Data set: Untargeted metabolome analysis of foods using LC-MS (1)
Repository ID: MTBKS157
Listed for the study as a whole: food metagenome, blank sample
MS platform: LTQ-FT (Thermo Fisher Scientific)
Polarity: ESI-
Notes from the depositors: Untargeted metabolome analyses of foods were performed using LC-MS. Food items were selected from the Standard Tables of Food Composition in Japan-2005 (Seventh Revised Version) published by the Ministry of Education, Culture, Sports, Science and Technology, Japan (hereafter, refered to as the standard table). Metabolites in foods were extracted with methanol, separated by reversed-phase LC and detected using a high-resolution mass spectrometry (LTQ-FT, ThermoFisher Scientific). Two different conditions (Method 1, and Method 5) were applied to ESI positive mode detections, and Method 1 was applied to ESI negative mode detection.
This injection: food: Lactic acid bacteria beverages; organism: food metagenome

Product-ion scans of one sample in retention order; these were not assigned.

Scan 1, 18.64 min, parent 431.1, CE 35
341.1 : 100 / 342.2 : 12

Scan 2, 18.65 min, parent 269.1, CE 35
88.9 : 43 / 161.0 : 5 / 179.0 : 100

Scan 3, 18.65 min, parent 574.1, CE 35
394.1 : 8 / 412.1 : 11 / 454.1 : 40 / 466.1 : 13 / 484.1 : 100
514.1 : 22

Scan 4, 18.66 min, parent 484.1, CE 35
202.0 : 67 / 258.0 : 5 / 262.0 : 23 / 274.1 : 10 / 304.1 : 8
306.2 : 5 / 322.0 : 44 / 334.0 : 9 / 394.0 : 88 / 395.1 : 10
396.1 : 100 / 412.2 : 6 / 424.1 : 60 / 440.2 : 4 / 466.1 : 9

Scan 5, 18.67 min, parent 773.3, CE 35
431.0 : 100 / 601.4 : 22 / 681.0 : 15 / 683.3 : 18 / 689.8 : 18
698.5 : 61 / 699.8 : 31 / 725.5 : 31 / 728.9 : 29

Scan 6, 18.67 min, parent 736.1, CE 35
394.1 : 10 / 395.2 : 9 / 412.2 : 5 / 413.1 : 5 / 454.1 : 100
455.2 : 82 / 556.3 : 23 / 557.2 : 19 / 574.2 : 50 / 575.3 : 37
676.1 : 15 / 677.3 : 33

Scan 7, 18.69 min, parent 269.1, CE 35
88.9 : 47 / 143.0 : 4 / 160.9 : 7 / 179.0 : 100

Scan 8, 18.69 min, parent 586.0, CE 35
200.0 : 45 / 286.0 : 6 / 304.1 : 100 / 316.0 : 9 / 334.0 : 17
378.1 : 8 / 396.1 : 53 / 406.0 : 38 / 412.1 : 6 / 424.1 : 33
452.2 : 77 / 466.1 : 7 / 482.1 : 58 / 496.1 : 10 / 498.1 : 18
526.1 : 28 / 542.1 : 6 / 568.1 : 37

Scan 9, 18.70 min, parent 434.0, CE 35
199.9 : 17 / 243.9 : 6 / 258.0 : 69 / 285.9 : 5 / 287.9 : 10
301.8 : 48 / 329.7 : 8 / 331.3 : 12 / 332.0 : 100 / 345.8 : 26
392.0 : 41 / 417.4 : 8 / 418.1 : 73

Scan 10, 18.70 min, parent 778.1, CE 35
332.1 : 7 / 425.9 : 6 / 435.9 : 96 / 454.6 : 10 / 567.9 : 8
584.1 : 15 / 585.5 : 38 / 586.2 : 100 / 610.4 : 4 / 615.5 : 6
688.2 : 9 / 706.6 : 4 / 718.5 : 6

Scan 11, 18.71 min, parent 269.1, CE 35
88.9 : 47 / 90.0 : 31 / 152.1 : 4 / 160.9 : 5 / 161.9 : 8
167.9 : 5 / 179.0 : 40 / 180.0 : 100 / 222.2 : 5 / 242.2 : 5

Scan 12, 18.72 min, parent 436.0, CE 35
199.9 : 15 / 244.0 : 6 / 257.9 : 64 / 285.9 : 5 / 287.9 : 7
301.4 : 7 / 302.0 : 37 / 329.9 : 6 / 331.9 : 100 / 345.9 : 20
391.9 : 37 / 417.9 : 77

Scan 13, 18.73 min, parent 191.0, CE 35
110.9 : 100 / 173.0 : 22

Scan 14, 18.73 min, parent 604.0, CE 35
332.0 : 5 / 411.9 : 16 / 436.0 : 100

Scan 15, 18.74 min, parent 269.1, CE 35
88.9 : 41 / 89.8 : 18 / 118.9 : 6 / 178.9 : 44 / 180.0 : 100

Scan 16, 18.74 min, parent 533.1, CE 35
198.7 : 26 / 227.0 : 32 / 283.1 : 27 / 292.1 : 16 / 353.3 : 34
371.1 : 33 / 373.2 : 54 / 383.4 : 27 / 404.2 : 16 / 429.3 : 49
435.2 : 64 / 443.2 : 100 / 445.9 : 42 / 470.3 : 65 / 473.5 : 72
488.4 : 27 / 489.5 : 44 / 514.7 : 58

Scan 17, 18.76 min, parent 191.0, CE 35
110.9 : 100 / 172.9 : 22

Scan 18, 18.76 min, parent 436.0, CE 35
199.9 : 18 / 244.0 : 5 / 257.9 : 72 / 285.8 : 6 / 287.9 : 8
301.9 : 50 / 329.6 : 8 / 331.3 : 14 / 332.0 : 100 / 346.0 : 16
392.0 : 42 / 399.9 : 5 / 417.9 : 82

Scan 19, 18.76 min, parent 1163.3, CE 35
999.5 : 31 / 1000.7 : 100 / 1024.8 : 7 / 1042.6 : 20 / 1054.5 : 7
1065.3 : 12 / 1066.7 : 9 / 1072.5 : 26 / 1144.6 : 11

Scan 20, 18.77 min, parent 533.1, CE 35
190.9 : 100 / 270.5 : 10 / 341.0 : 30 / 341.7 : 10 / 353.2 : 22
383.3 : 15 / 402.9 : 19 / 430.2 : 13 / 435.1 : 24 / 443.3 : 14
461.2 : 16 / 467.2 : 19 / 473.2 : 30 / 488.5 : 10 / 489.4 : 39
497.8 : 18 / 514.1 : 41 / 515.2 : 94

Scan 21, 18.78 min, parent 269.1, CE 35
88.9 : 57 / 90.0 : 37 / 143.8 : 9 / 161.2 : 12 / 161.9 : 5
179.0 : 40 / 180.0 : 100 / 198.2 : 6 / 210.0 : 10 / 229.1 : 4
242.0 : 11

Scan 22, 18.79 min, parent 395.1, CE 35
161.0 : 5 / 179.0 : 46 / 305.1 : 100

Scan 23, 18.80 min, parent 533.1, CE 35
173.0 : 15 / 191.1 : 46 / 341.1 : 12 / 359.4 : 11 / 365.1 : 11
370.3 : 10 / 389.0 : 19 / 434.9 : 29 / 442.9 : 10 / 444.2 : 11
451.9 : 37 / 455.3 : 16 / 471.1 : 15 / 472.3 : 19 / 488.3 : 80
497.2 : 16 / 514.9 : 100 / 516.5 : 15

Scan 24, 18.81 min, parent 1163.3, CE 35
839.4 : 33 / 971.9 : 18 / 983.7 : 63 / 1000.6 : 100 / 1001.7 : 58
1023.6 : 22 / 1031.3 : 64 / 1042.2 : 47 / 1054.9 : 26 / 1071.9 : 28
1072.7 : 70 / 1085.5 : 35 / 1103.5 : 20 / 1119.4 : 10

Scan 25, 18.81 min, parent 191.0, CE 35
110.9 : 100 / 173.0 : 23

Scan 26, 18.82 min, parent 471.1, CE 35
161.0 : 11 / 179.0 : 7 / 341.1 : 100 / 342.3 : 5

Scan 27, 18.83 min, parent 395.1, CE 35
179.0 : 54 / 305.0 : 100

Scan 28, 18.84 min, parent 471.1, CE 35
160.9 : 9 / 179.0 : 5 / 341.1 : 100 / 342.2 : 5

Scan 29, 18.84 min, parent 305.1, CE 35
113.0 : 18 / 125.0 : 13 / 143.0 : 18 / 161.0 : 20 / 167.1 : 8
178.9 : 100 / 197.1 : 7 / 201.0 : 20 / 215.1 : 18 / 217.0 : 7
219.1 : 7 / 233.1 : 16 / 245.1 : 30 / 259.1 : 23 / 261.0 : 15
275.2 : 8 / 277.1 : 9 / 287.2 : 23

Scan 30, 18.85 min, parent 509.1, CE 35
167.0 : 100 / 419.0 : 5
